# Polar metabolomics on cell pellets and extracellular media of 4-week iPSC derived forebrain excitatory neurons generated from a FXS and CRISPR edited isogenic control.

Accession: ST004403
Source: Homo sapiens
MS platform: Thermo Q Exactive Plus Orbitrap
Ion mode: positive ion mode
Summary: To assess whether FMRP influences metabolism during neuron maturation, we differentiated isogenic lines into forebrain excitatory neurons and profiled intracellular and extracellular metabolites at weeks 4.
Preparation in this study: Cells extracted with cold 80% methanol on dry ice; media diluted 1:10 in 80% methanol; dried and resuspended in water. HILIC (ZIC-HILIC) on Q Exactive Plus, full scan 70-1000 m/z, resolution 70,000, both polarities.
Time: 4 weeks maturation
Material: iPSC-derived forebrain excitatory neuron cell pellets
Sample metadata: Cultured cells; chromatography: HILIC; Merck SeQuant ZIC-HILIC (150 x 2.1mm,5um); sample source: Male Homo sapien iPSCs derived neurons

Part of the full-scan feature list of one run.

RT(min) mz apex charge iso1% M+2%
6.68 116.064 4.0e6 1 12 -
6.68 116.084 2.4e6 - - -
6.68 116.060 2.3e6 - - -
6.68 116.112 1.7e6 - - -
6.70 234.077 4.1e6 - - -
6.72 182.081 9.5e6 1 12 -
6.72 165.055 2.8e6 - - -
6.75 250.051 2.2e6 - - -
6.77 118.123 2.1e6 - - -
6.80 90.092 2.2e6 1 7 -
6.82 113.108 3.1e6 1 9 -
6.87 70.066 8.4e6 - - -
6.89 74.097 6.9e6 - - -
6.89 118.123 4.5e6 1 6 -
6.89 111.092 1.5e6 - - -
6.89 100.113 1.2e6 - - -
6.94 122.081 9.5e6 1 5 -
6.94 88.076 4.5e6 - - -
6.94 171.149 3.3e6 - - -
6.94 104.071 1.4e6 - - -
7.01 162.113 1.6e8 1 7 1
7.01 146.118 2.7e7 1 0 1
7.01 87.045 2.5e6 1 4 -
7.01 147.121 2.0e6 1 3 -
7.06 74.097 6.6e6 - - -
7.06 173.092 1.4e6 1 8 -
7.11 198.089 2.7e6 1 7 -
7.13 123.056 1.8e6 1 7 -
7.13 122.081 1.6e6 - - -
7.18 166.053 5.6e6 1 6 5
7.18 147.022 1.4e6 - - -
7.20 259.092 1.7e6 1 11 -
7.20 88.113 1.7e6 1 7 -
7.20 255.101 1.4e6 1 9 6
7.22 111.092 1.8e6 1 7 -
7.22 97.077 1.2e6 - - -
7.27 168.077 7.8e6 1 7 -
7.42 713.067 2.7e6 1 7 81
7.42 711.070 2.4e6 1 9 -
7.42 338.050 1.8e6 - - -
7.42 709.073 1.2e6 1 8 -
7.44 340.047 1.4e6 - - -
7.44 446.054 1.2e6 - - -
7.46 178.071 1.4e6 - - -
7.51 104.107 3.2e6 - - -
7.51 164.029 2.1e6 - - -
7.51 205.068 1.4e6 - - -
7.53 212.095 4.0e7 1 7 4
7.53 74.061 1.8e7 1 2 -
7.53 336.087 7.1e6 1 8 -
7.53 74.097 7.1e6 - - -
7.53 111.092 1.9e6 - - -
7.53 234.077 1.9e6 - - -
7.53 86.061 1.6e6 - - -
7.53 440.061 1.3e6 - - -
7.60 121.069 1.1e7 1 13 -
7.60 86.097 1.8e6 - - -
7.60 79.022 1.6e6 - - -
7.60 146.081 1.3e6 - - -
7.63 90.055 1.0e7 - - -
7.63 97.077 2.0e6 - - -
7.65 120.066 2.4e8 1 0 1
7.65 102.055 5.0e7 1 5 -
7.65 74.061 4.9e7 1 4 -
7.65 132.066 3.1e7 - - -
7.65 161.092 1.6e6 - - -
7.65 98.061 1.4e6 - - -
7.68 121.069 9.6e6 1 14 -
7.68 385.154 2.0e6 - - -
7.68 125.071 1.3e6 - - -
7.70 132.066 3.6e7 - - -
7.70 133.074 1.1e7 - - -
7.70 258.124 3.9e6 - - -
7.70 258.121 3.1e6 - - -
7.70 259.107 1.8e6 - - -
7.70 343.165 1.5e6 - - -
7.70 258.128 1.5e6 - - -
7.72 133.080 6.5e7 1 2 -
7.72 90.055 2.9e7 - - -
7.72 114.067 1.3e7 - - -
7.72 260.114 6.8e6 - - -
7.72 86.061 3.9e6 - - -
7.75 104.107 1.5e7 - - -
7.75 132.081 9.7e6 - - -
7.75 132.089 2.3e6 - - -
7.75 132.059 1.3e6 - - -
7.77 132.092 2.7e6 - - -
7.77 132.127 2.1e6 - - -
7.79 132.072 1.6e7 1 6 -
7.79 132.070 6.0e6 - - -
7.79 132.027 2.5e6 - - -
7.84 132.077 1.9e9 1 0 -
7.84 133.080 8.7e7 1 10 -
7.84 90.055 4.0e7 1 4 -
7.84 133.074 2.2e7 1 5 -
7.84 263.146 7.7e6 1 9 -
7.84 361.087 1.2e6 - - -
7.86 156.077 2.1e7 - - -
7.86 114.067 2.0e7 - - -
7.86 515.213 1.8e7 1 17 5
7.86 389.179 1.4e7 1 14 -
7.86 284.106 4.3e6 - - -
7.86 86.097 2.7e6 - - -
7.89 362.084 5.0e6 1 13 -
7.89 132.062 1.6e6 - - -
7.89 262.103 1.5e6 - - -
7.91 258.110 5.8e8 1 9 -
7.91 104.107 1.7e7 1 6 -
7.91 106.087 7.4e6 - - -
7.91 537.195 6.9e6 1 20 -
7.91 110.027 5.1e6 - - -
7.91 132.087 4.4e6 - - -
7.91 132.029 2.4e6 - - -
7.91 125.000 1.4e6 - - -
7.93 114.067 1.7e7 1 5 -
7.93 74.097 7.1e6 - - -
7.93 129.066 5.7e6 1 8 -
7.93 296.066 3.7e6 - - -
7.93 283.110 1.4e6 - - -
7.96 280.092 1.6e7 1 13 -
7.98 156.077 6.8e7 - - -
7.98 131.053 1.1e7 - - -
8.01 84.045 4.4e7 - - -
8.03 86.097 3.1e6 - - -
8.03 83.061 2.4e6 - - -
8.03 126.022 2.3e6 - - -
8.03 92.017 1.7e6 - - -
8.05 132.102 2.7e6 1 12 -
8.05 162.097 2.4e6 - - -
8.08 156.077 9.0e7 1 6 1
8.08 110.072 2.4e7 1 6 -
8.08 110.027 2.0e7 - - -
8.08 101.071 5.9e6 1 5 -
8.08 146.093 4.4e6 1 12 -
8.08 72.081 2.8e6 - - -
8.08 147.083 2.0e6 - - -
8.10 116.071 6.5e6 - - -
8.10 104.071 2.0e6 - - -
8.12 147.076 2.8e8 1 6 1
8.12 130.050 2.6e8 1 6 1
8.12 84.045 5.7e7 1 5 -
8.12 171.076 2.2e7 1 10 -
8.12 664.116 5.8e6 1 22 -
8.12 171.149 3.4e6 - - -
8.12 111.056 1.4e6 - - -
8.12 234.077 1.3e6 - - -
8.15 114.067 6.3e6 - - -
8.15 169.058 6.3e6 - - -
8.15 365.105 3.5e6 1 18 -
8.15 148.073 2.8e6 - - -
8.15 102.055 2.2e6 - - -
8.17 74.097 7.4e6 - - -
8.17 123.056 3.6e6 1 6 -
8.17 113.108 3.5e6 - - -
8.17 332.562 1.3e6 - - -
8.17 147.081 1.2e6 1 17 -
8.19 101.071 5.4e6 - - -
8.24 133.061 2.5e6 1 5 -
8.24 111.092 1.8e6 1 11 -
8.26 104.071 3.3e7 - - -
8.29 86.061 1.3e7 - - -
8.29 131.053 4.8e6 1 3 -
8.29 131.118 3.9e6 1 9 -
8.29 86.097 3.6e6 - - -
8.29 118.087 2.3e6 - - -
8.31 104.107 6.0e6 - - -
8.31 102.055 3.0e6 - - -
8.31 72.081 2.7e6 - - -
8.31 120.066 2.1e6 - - -
8.34 148.060 4.4e7 - - -
8.34 110.072 1.4e7 - - -
8.36 118.061 1.6e7 - - -
8.36 128.071 2.4e6 1 9 -
8.36 159.149 2.4e6 1 11 -
8.36 330.073 1.3e6 - - -
8.38 86.061 1.9e7 1 4 -
8.38 105.074 2.8e6 1 12 -
8.41 104.071 6.3e7 1 0 1
8.41 87.045 1.8e7 1 5 -
8.41 308.091 1.3e7 1 10 4
8.41 106.050 8.6e6 - - -
8.41 74.097 7.6e6 - - -
8.41 102.055 3.8e6 - - -
8.41 72.081 2.8e6 - - -
8.43 104.107 1.0e7 - - -
8.43 184.064 4.1e6 - - -
8.43 222.029 1.3e6 - - -
8.48 118.087 2.3e6 - - -
8.50 301.127 6.5e6 - - -
8.50 76.040 3.8e6 - - -
8.50 395.161 1.5e6 - - -
8.50 176.055 1.5e6 - - -
8.50 119.058 1.2e6 - - -
8.52 118.061 1.0e8 1 3 -
8.52 106.050 1.6e7 1 4 -
8.52 206.055 6.7e6 - - -
8.52 102.055 5.2e6 1 6 -
8.52 184.054 1.9e6 - - -
8.55 148.060 8.3e7 1 6 1
8.55 84.045 1.7e7 - - -
8.55 101.035 1.3e6 - - -
8.57 162.076 1.1e7 - - -
8.57 86.097 5.7e6 1 6 -
8.57 134.045 3.2e6 1 10 -
8.57 88.040 2.4e6 - - -
8.57 399.129 1.4e6 - - -
8.59 216.063 1.0e7 1 5 -
8.59 125.000 4.9e6 - - -
8.59 399.144 2.3e6 1 16 -
8.62 184.073 1.2e9 1 6 1
8.62 367.139 1.1e8 1 11 2
8.62 84.045 1.3e7 - - -
8.62 262.051 1.2e7 1 5 4
8.62 185.071 4.8e6 - - -
8.62 98.985 2.1e6 - - -
8.62 166.026 1.4e6 - - -
8.62 140.011 1.3e6 - - -
8.67 134.045 3.0e6 - - -
8.67 132.102 2.9e6 - - -
8.67 550.206 2.7e6 1 20 -
8.69 184.067 9.7e6 - - -
8.69 106.051 3.5e6 - - -
8.69 427.106 3.3e6 1 16 -
8.69 389.121 1.8e6 - - -
8.69 98.060 1.2e6 - - -
8.71 162.076 1.5e7 1 8 -
8.71 144.066 6.5e6 1 7 -
8.71 184.055 2.2e6 - - -
8.74 114.067 3.9e6 - - -
8.76 104.107 5.9e6 - - -
8.76 111.092 2.1e6 - - -
8.81 72.081 2.3e6 - - -
8.83 116.071 6.1e6 - - -
8.83 113.108 3.8e6 - - -
8.85 74.097 8.4e6 - - -
8.85 88.076 5.1e6 - - -
8.93 110.072 5.3e6 - - -
8.93 147.076 1.5e6 - - -
8.97 111.092 2.1e6 - - -
8.97 395.109 1.7e6 1 10 -
8.97 489.115 1.5e6 1 18 -
9.00 212.043 3.7e7 1 4 1
9.00 212.095 1.5e7 1 7 4
9.00 423.079 2.5e6 1 8 -
9.00 72.081 2.4e6 - - -
9.02 88.076 5.6e6 - - -
9.02 132.077 5.2e6 1 5 1
9.04 114.067 1.4e7 1 5 -
9.04 113.108 4.0e6 - - -
9.07 74.097 8.3e6 - - -
9.09 156.077 2.4e7 - - -
9.09 110.072 6.2e6 - - -
9.14 130.050 1.4e6 - - -
9.16 147.076 1.5e6 - - -
9.26 74.097 1.0e7 - - -
9.26 118.087 2.4e6 - - -
9.26 283.045 1.2e6 - - -
9.28 142.026 1.0e7 1 2 1
9.28 111.092 2.4e6 - - -
9.38 74.097 1.8e7 1 5 -
9.38 171.149 3.6e6 - - -
9.43 104.107 7.9e6 - - -
9.45 416.860 1.3e6 1 5 -
9.50 104.107 2.8e7 - - -
9.52 123.056 2.3e6 - - -
9.52 147.077 1.3e6 - - -
9.57 114.092 2.7e6 - - -
9.57 223.075 2.1e6 1 8 4
9.64 104.107 8.7e7 1 6 -
9.64 131.118 5.7e6 1 7 -
9.64 114.092 2.9e6 1 6 -
9.64 72.081 2.2e6 - - -
9.64 130.050 1.3e6 - - -
9.66 171.149 3.6e6 - - -
9.76 79.022 1.2e6 - - -
9.78 90.092 2.4e6 1 5 -
9.81 74.097 9.0e6 - - -
9.81 198.028 5.3e6 1 3 1
9.81 508.003 2.6e6 - - -
9.83 171.149 3.6e6 - - -
9.85 132.077 2.5e7 1 5 -
9.85 116.071 1.3e7 1 5 -
9.85 258.110 9.0e6 - - -
9.85 198.087 8.3e6 - - -
9.85 265.112 6.6e6 1 10 5
9.85 88.076 5.8e6 - - -
9.85 156.077 5.2e6 - - -
9.85 111.092 3.0e6 - - -
9.85 122.072 2.8e6 1 7 -
9.85 130.159 2.2e6 - - -
9.85 118.087 2.0e6 - - -
9.85 120.081 1.9e6 - - -
9.85 147.077 1.5e6 - - -
9.85 166.086 1.3e6 1 11 -
9.85 84.045 1.3e6 - - -
9.97 111.092 2.2e6 - - -
9.97 136.062 1.8e6 1 6 -
9.97 118.087 1.5e6 - - -
9.97 205.155 1.3e6 1 11 -
10.05 111.092 2.2e6 - - -
10.14 222.116 5.2e6 1 11 -
10.17 350.156 2.4e7 1 13 2
10.19 305.098 3.3e7 1 12 2
10.19 148.061 1.2e7 1 5 1
10.19 327.080 7.4e6 1 13 2
10.19 130.050 3.7e6 1 4 -
10.19 84.045 2.0e6 1 4 -
10.19 631.171 1.9e6 1 26 8
10.19 287.087 1.2e6 1 11 -
10.21 116.071 5.3e6 - - -
10.26 118.087 1.4e6 - - -
10.33 111.092 2.1e6 - - -
10.38 156.077 6.8e6 - - -
10.38 171.149 3.5e6 - - -
10.55 116.071 5.4e6 - - -
10.58 88.076 6.0e6 - - -
10.58 171.149 3.4e6 - - -
10.58 203.150 1.5e6 1 8 -
10.60 156.077 7.9e6 - - -
10.67 156.077 8.4e6 - - -
10.67 110.072 2.5e6 - - -
10.67 307.083 1.7e6 2 26 -
10.70 613.160 1.5e7 1 25 10
10.70 116.071 5.6e6 - - -
10.70 635.142 1.7e6 1 24 11
10.72 111.092 2.2e6 - - -
10.87 74.097 8.3e6 - - -
10.87 111.092 2.1e6 - - -
11.06 88.076 5.6e6 - - -
11.11 156.077 5.9e6 - - -
11.13 118.087 1.4e6 - - -
11.25 189.160 1.4e6 1 11 -
11.28 156.077 5.6e6 - - -
11.37 74.097 8.2e6 - - -
11.40 171.149 3.7e6 - - -
11.49 133.097 2.4e6 1 5 -
11.52 74.097 8.9e6 - - -
11.54 116.071 6.7e6 - - -
11.62 111.092 2.3e6 - - -
11.62 130.159 1.7e6 - - -
11.64 88.076 6.0e6 - - -
11.69 88.076 5.9e6 - - -
11.76 171.149 3.8e6 - - -
11.83 74.097 8.8e6 - - -
11.83 88.076 6.2e6 - - -
11.83 111.092 2.4e6 - - -
11.83 130.159 1.7e6 - - -
11.91 171.149 4.0e6 - - -
11.91 123.056 2.4e6 - - -
11.95 156.077 4.5e6 - - -
12.07 74.097 9.6e6 - - -
12.07 111.092 2.4e6 - - -
12.10 137.071 1.3e8 1 8 -
12.15 116.071 4.6e6 - - -
12.27 88.076 5.8e6 - - -
12.27 171.149 3.9e6 - - -
12.27 111.092 2.2e6 - - -
12.36 88.076 6.4e6 - - -
12.36 87.092 1.3e6 - - -
12.39 74.097 1.0e7 - - -
12.39 246.181 8.4e6 1 11 1
12.41 84.081 4.2e6 - - -
12.46 322.077 8.1e6 1 13 2
12.46 344.059 4.7e6 1 13 3
12.46 367.135 1.9e6 1 13 -
12.48 88.076 6.3e6 - - -
12.51 147.113 2.1e7 1 0 -
12.51 84.081 5.3e6 1 6 -
12.51 116.071 5.0e6 - - -
12.51 111.092 2.3e6 - - -
12.51 148.116 1.5e6 1 7 -
12.53 130.087 1.3e7 1 7 -
12.53 171.149 4.2e6 - - -
12.58 156.077 3.7e6 - - -
12.60 74.097 8.7e6 - - -
12.72 116.071 4.4e6 - - -
12.72 72.081 3.1e6 - - -
12.72 111.092 2.0e6 - - -
12.82 116.071 4.7e6 - - -
12.94 74.097 9.4e6 - - -
12.99 175.119 6.9e7 1 7 -
12.99 181.139 5.6e6 - - -
12.99 111.092 2.2e6 - - -
12.99 197.101 1.3e6 - - -
13.16 74.097 9.4e6 - - -
13.16 111.092 2.3e6 - - -
13.18 116.071 4.4e6 - - -
13.23 171.149 4.1e6 - - -
13.28 116.071 4.4e6 - - -
13.32 74.097 9.5e6 - - -
13.37 111.092 2.3e6 - - -
13.40 72.081 3.5e6 - - -
13.52 130.159 1.8e6 - - -
13.61 74.097 8.4e6 - - -
13.69 100.113 1.3e6 - - -
13.81 72.082 3.7e6 - - -
13.83 74.097 9.7e6 - - -
13.83 111.092 2.2e6 - - -
13.90 72.081 4.0e6 - - -
13.93 123.041 1.5e6 - - -
